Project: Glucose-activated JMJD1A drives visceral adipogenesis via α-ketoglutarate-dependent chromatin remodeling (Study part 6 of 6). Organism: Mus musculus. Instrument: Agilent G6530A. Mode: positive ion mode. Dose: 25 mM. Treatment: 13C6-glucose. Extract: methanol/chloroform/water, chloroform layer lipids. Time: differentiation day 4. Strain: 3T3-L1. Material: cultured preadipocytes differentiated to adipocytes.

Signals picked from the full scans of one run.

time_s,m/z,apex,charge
850,550.551,4.6e2,-
850,495.524,4.4e2,-
850,760.587,2.4e2,-
851,424.261,3.7e2,-
851,101.068,3.6e2,-
851,281.215,3.3e2,-
851,226.199,3.2e2,-
851,130.085,2.4e2,-
851,113.059,2.4e2,-
851,850.767,2.2e2,-
852,282.281,3.7e2,-
852,183.091,3.3e2,-
852,241.172,3.3e2,-
852,297.243,2.7e2,-
853,365.363,3.9e2,-
853,107.072,2.8e2,-
853,249.204,2.8e2,-
853,422.232,2.4e2,-
853,125.096,2.3e2,-
853,508.542,5.0e2,-
853,437.345,2.8e2,-
853,367.372,2.4e2,-
853,169.087,2.4e2,-
853,114.133,2.3e2,-
854,748.644,7.4e2,1
854,760.635,2.4e2,-
855,969.829,2.7e2,1
855,285.296,2.4e2,-
855,163.134,4.3e2,-
855,311.316,4.3e2,-
855,125.071,2.7e2,-
856,111.090,4.7e2,-
856,428.384,2.4e2,-
856,297.246,2.3e2,-
857,754.651,2.5e2,-
857,107.069,2.3e2,-
858,551.502,6.1e2,1
858,393.290,4.2e2,-
858,147.113,4.0e2,-
858,448.285,2.8e2,-
858,133.090,2.6e2,-
859,188.128,5.6e2,-
859,124.093,2.5e2,-
859,840.759,2.4e2,1
859,280.162,4.9e2,-
859,122.097,3.4e2,-
859,127.114,2.3e2,-
860,209.200,6.2e2,-
860,255.231,4.0e2,-
860,125.068,2.6e2,-
860,127.148,2.4e2,-
860,866.776,2.2e2,1
861,224.125,2.8e2,-
861,219.178,2.7e2,-
861,109.074,2.3e2,-
861,141.090,2.2e2,-
861,435.320,2.4e2,-
862,172.147,5.8e2,-
862,122.095,3.5e2,-
862,347.245,2.8e2,-
862,296.242,6.2e2,-
862,101.108,4.4e2,-
862,144.105,2.2e2,-
863,313.327,2.7e2,-
863,125.102,2.2e2,-
864,365.362,5.0e2,-
864,789.668,3.4e2,-
864,413.265,3.3e2,-
864,281.209,3.1e2,-
864,388.269,3.1e2,-
864,365.358,5.0e2,-
864,790.680,3.0e2,-
864,183.091,2.7e2,-
865,579.625,4.0e2,1
865,311.314,3.4e2,-
865,566.586,3.0e2,-
865,203.123,2.6e2,-
866,373.262,3.9e2,-
866,566.591,3.7e2,-
866,114.092,3.1e2,-
866,202.145,3.1e2,-
866,282.278,3.0e2,-
866,388.264,3.2e2,-
866,537.521,2.8e2,-
866,397.362,2.2e2,-
868,406.216,4.4e2,1
868,169.087,2.4e2,-
868,422.231,2.2e2,-
869,101.065,3.7e2,-
869,415.306,2.4e2,-
869,472.434,2.2e2,-
870,668.612,2.9e2,-
870,253.188,2.5e2,-
870,125.064,2.5e2,-
870,141.111,3.3e2,-
870,205.145,2.7e2,-
871,199.171,4.0e2,-
871,155.110,3.1e2,-
871,228.231,2.2e2,-
872,122.097,3.7e2,-
872,133.089,2.6e2,-
872,267.186,2.5e2,-
872,425.265,2.2e2,-
872,788.673,4.0e2,-
872,133.085,3.0e2,-
872,224.129,2.9e2,-
872,134.077,2.2e2,-
872,239.150,2.1e2,-
873,329.159,3.5e2,-
873,168.036,3.2e2,-
873,115.077,3.1e2,-
873,448.283,3.0e2,-
874,105.067,4.7e2,-
874,127.110,3.3e2,-
874,188.131,3.4e2,-
874,226.196,3.0e2,-
875,130.087,3.6e2,-
875,435.316,2.6e2,-
875,141.114,2.1e2,-
876,437.341,2.5e2,-
876,122.096,3.5e2,-
876,139.121,3.4e2,-
876,149.059,3.2e2,-
876,253.210,2.2e2,-
877,536.575,6.0e2,1
877,241.213,3.4e2,-
877,178.123,2.4e2,-
878,269.214,5.9e2,-
878,202.145,2.4e2,-
878,155.112,2.3e2,-
878,261.149,5.1e2,-
878,426.368,4.2e2,-
878,924.006,2.2e2,-
879,127.082,3.3e2,-
879,415.309,2.4e2,-
880,794.697,3.2e2,-
880,227.200,3.0e2,-
880,283.265,2.8e2,-
880,155.073,2.6e2,-
880,428.384,2.3e2,-
880,408.217,2.2e2,-
880,820.716,3.5e2,-
880,107.068,3.4e2,-
880,313.983,2.1e2,-
881,806.717,3.4e2,-
881,769.636,2.7e2,-
881,168.040,2.6e2,-
881,139.116,2.5e2,-
881,144.103,2.5e2,-
881,282.280,2.5e2,-
882,769.621,2.8e2,1
882,848.759,2.8e2,-
882,854.059,2.5e2,-
882,129.057,2.2e2,-
882,219.174,3.3e2,-
882,183.091,3.2e2,-
882,241.175,2.8e2,-
882,822.741,2.2e2,1
883,207.161,4.0e2,-
884,202.146,2.7e2,-
884,239.150,2.6e2,-
884,794.707,2.6e2,-
884,171.101,2.3e2,-
884,105.035,2.2e2,-
884,153.090,2.6e2,-
885,365.358,5.7e2,-
885,406.217,4.4e2,-
885,846.722,3.3e2,1
885,832.731,2.4e2,-
885,924.019,2.3e2,-
885,802.686,2.2e2,-
886,296.245,5.4e2,-
886,373.259,3.7e2,-
886,203.123,2.9e2,-
886,814.672,3.3e2,1
886,109.072,2.6e2,-
887,172.150,4.6e2,-
887,283.264,3.5e2,-
887,237.183,3.4e2,-
887,864.709,2.4e2,-
888,111.089,4.6e2,-
888,112.076,2.8e2,-
888,183.094,2.7e2,-
888,422.231,2.6e2,-
888,396.358,2.6e2,-
888,155.106,2.3e2,-
888,255.232,4.1e2,-
888,419.315,3.3e2,-
888,300.252,2.9e2,-
890,101.108,5.7e2,-
890,280.160,4.7e2,-
890,127.116,3.0e2,-
890,226.196,3.0e2,-
890,311.313,4.8e2,-
890,188.130,4.2e2,-
890,168.036,3.7e2,-
890,129.061,2.9e2,-
890,437.347,2.8e2,-
890,153.091,2.6e2,-
890,130.086,2.5e2,-
890,124.094,2.2e2,-
890,324.233,2.2e2,-
891,209.199,3.6e2,-
891,115.077,2.6e2,-
892,424.262,3.2e2,-
892,500.518,2.9e2,1
892,396.351,3.9e2,-
892,109.101,3.5e2,-
892,127.112,3.0e2,-
893,282.280,2.9e2,-
893,139.120,2.7e2,-
893,235.168,2.6e2,-
893,854.775,2.3e2,-
894,296.239,4.7e2,-
894,406.219,3.7e2,-
894,224.125,3.4e2,-
894,420.232,5.2e2,-
894,297.243,2.8e2,-
894,205.143,2.6e2,-
895,129.056,2.4e2,-
895,408.211,2.4e2,-
895,149.953,2.2e2,-
895,183.091,2.2e2,-
896,388.265,2.5e2,-
896,472.434,2.3e2,-
896,163.132,3.4e2,-
896,127.081,3.4e2,-
896,880.799,2.5e2,1
896,415.306,2.5e2,-
897,172.145,5.8e2,-
897,832.726,3.1e2,-
897,111.047,2.5e2,-
897,202.149,2.3e2,-
898,168.123,2.9e2,-
898,854.059,2.9e2,-
898,831.717,2.5e2,-
898,241.173,2.3e2,-
898,296.242,6.2e2,-
898,281.209,3.2e2,-
898,105.034,2.4e2,-
898,213.184,2.3e2,-
898,134.074,2.3e2,-
899,116.107,6.6e2,-
899,105.067,4.0e2,-
899,388.270,2.8e2,-
900,491.515,2.8e2,-
900,153.093,2.3e2,-
900,866.721,2.3e2,-
900,203.122,2.3e2,-
900,534.533,2.7e2,-
900,145.097,2.4e2,-
901,241.177,3.2e2,-
901,809.728,2.4e2,-
902,127.115,3.8e2,-
902,426.367,3.7e2,-
902,419.317,3.6e2,-
902,771.643,2.7e2,1
902,110.060,2.4e2,-
902,144.102,2.2e2,-
902,125.069,2.2e2,-
902,371.313,2.2e2,-
902,536.608,4.8e2,-
902,255.228,3.6e2,-
902,866.741,2.5e2,-
902,123.118,2.1e2,-
903,401.289,5.8e2,-
903,237.183,3.0e2,-
904,428.379,3.4e2,-
904,241.214,3.4e2,-
904,797.661,7.8e2,1
904,241.174,3.7e2,-
904,813.634,3.3e2,1
904,282.281,2.7e2,-
904,537.613,2.4e2,-
904,347.247,2.1e2,-
905,101.107,4.3e2,-
905,835.757,3.3e2,-
905,422.230,2.4e2,-
906,848.740,6.1e2,1
906,866.726,5.0e2,1
906,313.326,2.5e2,-
906,830.719,3.7e2,1
906,850.756,2.9e2,-
907,172.146,5.6e2,-
907,311.311,4.1e2,-
908,365.361,4.7e2,-
908,109.075,2.9e2,-
908,128.107,2.2e2,-
908,249.202,2.2e2,-
908,207.159,5.2e2,-
908,121.100,2.3e2,-
909,313.332,3.2e2,-
909,840.655,2.3e2,-
910,842.722,5.4e2,-
910,874.754,4.8e2,1
910,860.766,4.3e2,1
910,876.766,2.8e2,-
910,101.067,3.0e2,-
910,125.099,2.4e2,-
910,547.475,2.3e2,-
911,892.737,7.7e2,1
911,202.142,2.6e2,-
912,824.683,5.5e2,-
912,283.265,3.6e2,-
912,188.127,3.5e2,-
912,839.653,3.0e2,-
912,253.211,2.9e2,-
912,843.720,2.8e2,-
912,130.052,2.5e2,-
914,202.147,2.5e2,-
914,209.201,4.9e2,-
914,241.176,2.6e2,-
914,434.247,2.2e2,-
915,869.736,4.8e2,1
915,241.213,3.5e2,-
915,237.179,2.8e2,-
915,167.107,2.3e2,-
916,280.160,3.8e2,-
916,746.842,2.4e2,1
916,248.164,3.3e2,-
917,448.289,2.8e2,-
917,300.254,2.2e2,-
917,892.753,2.2e2,-
917,114.133,2.2e2,-
918,862.754,3.4e2,1
918,133.091,3.0e2,-
918,324.232,2.5e2,-
918,178.122,2.5e2,-
918,340.350,2.2e2,-
918,101.108,5.1e2,-
918,848.766,3.8e2,1
918,272.259,2.5e2,-
918,882.805,2.4e2,-
919,388.270,3.3e2,-
919,282.281,3.0e2,-
919,241.180,2.6e2,-
920,811.676,5.0e2,1
920,226.199,3.9e2,-
920,281.211,2.9e2,-
920,203.129,2.8e2,-
920,101.072,2.6e2,-
920,114.093,2.4e2,-
920,280.164,3.4e2,-
920,127.082,3.1e2,-
920,117.098,2.4e2,-
920,313.331,2.2e2,-
920,183.085,2.2e2,-
921,895.752,3.7e2,-
921,171.101,2.6e2,-
921,269.244,2.5e2,-
921,850.767,2.2e2,-
922,105.068,3.3e2,-
923,860.763,4.6e2,1
923,300.254,2.3e2,-
923,413.266,2.2e2,-
924,419.315,3.7e2,-
924,155.072,2.8e2,-
924,226.196,2.6e2,-
924,112.077,2.4e2,-
924,102.128,4.4e2,-
924,105.066,3.6e2,-
924,859.748,3.3e2,-
924,219.175,3.2e2,-
924,837.697,2.6e2,-
924,253.211,2.6e2,-
924,183.091,2.5e2,-
924,856.726,2.2e2,-
925,185.118,3.2e2,-
925,228.231,2.3e2,-
925,856.743,2.2e2,-
926,283.262,3.3e2,-
926,415.306,3.0e2,-
926,127.113,2.8e2,-
926,324.239,2.3e2,-
926,739.043,2.2e2,-
926,145.095,2.2e2,-
926,373.257,3.4e2,-
926,139.119,2.7e2,-
928,188.130,4.8e2,-
928,876.794,2.3e2,-
928,130.086,2.2e2,-
928,158.963,2.1e2,-
928,799.678,6.6e2,1
928,837.770,3.1e2,-
928,851.756,3.1e2,-
928,815.651,2.7e2,1
928,224.129,2.6e2,-
928,133.086,2.5e2,-
929,199.171,4.2e2,-
929,269.211,4.1e2,-
929,297.242,2.6e2,-
930,107.070,2.8e2,-
931,227.201,2.4e2,-
931,177.055,2.2e2,-
931,155.110,2.2e2,-
931,241.177,2.7e2,-
931,169.085,2.4e2,-
931,864.773,2.3e2,-
931,879.783,2.3e2,-
932,863.784,3.9e2,-
